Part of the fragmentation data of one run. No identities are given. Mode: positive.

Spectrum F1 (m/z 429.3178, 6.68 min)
196.836 6
216.110 7
226.936 7
243.085 10
256.911 3
282.153 7
300.996 10
375.320 3
427.298 8
429.317 100

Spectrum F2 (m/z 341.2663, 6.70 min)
163.108 8
209.083 2
256.821 2
265.141 6
265.256 5
269.162 8
280.919 6
301.889 5
339.245 16
339.344 8
341.264 100

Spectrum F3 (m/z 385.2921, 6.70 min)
268.116 9
367.267 6
374.235 8
385.291 100

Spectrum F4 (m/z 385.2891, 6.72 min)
107.073 14
128.953 11
134.964 16
144.075 18
175.105 5
265.108 10
287.099 12
326.022 12
327.151 9
383.156 7
385.293 100

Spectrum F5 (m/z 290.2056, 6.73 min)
216.180 17
220.925 13
290.207 100

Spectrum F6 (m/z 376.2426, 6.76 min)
189.090 9
264.119 9
268.885 7
315.160 11
316.224 9
317.277 7
376.245 100

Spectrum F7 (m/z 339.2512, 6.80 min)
164.910 10
171.028 6
203.058 7
275.974 9
339.254 100

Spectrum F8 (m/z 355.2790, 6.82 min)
99.117 14
148.034 8
198.112 9
217.932 10
226.948 8
261.227 11
266.160 11
295.202 14
313.295 14
331.259 9
331.315 5
355.275 100

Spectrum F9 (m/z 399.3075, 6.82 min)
301.182 16
319.193 4
328.853 21
328.913 23
399.309 100

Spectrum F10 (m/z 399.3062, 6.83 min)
135.115 9
167.109 11
284.918 6
322.979 10
339.039 10
397.328 11
399.307 100

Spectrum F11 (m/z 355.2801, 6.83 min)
288.950 8
312.923 9
331.112 9
331.299 11
355.278 100

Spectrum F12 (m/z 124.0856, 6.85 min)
124.038 13
124.085 100
124.163 5

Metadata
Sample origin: Staphylococcus aureus
MS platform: maXis
Study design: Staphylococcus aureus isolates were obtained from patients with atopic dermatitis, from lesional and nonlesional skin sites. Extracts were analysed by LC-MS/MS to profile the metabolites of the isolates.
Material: bacterial isolate extract
Extract: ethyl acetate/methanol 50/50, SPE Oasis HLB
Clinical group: atopic dermatitis
Data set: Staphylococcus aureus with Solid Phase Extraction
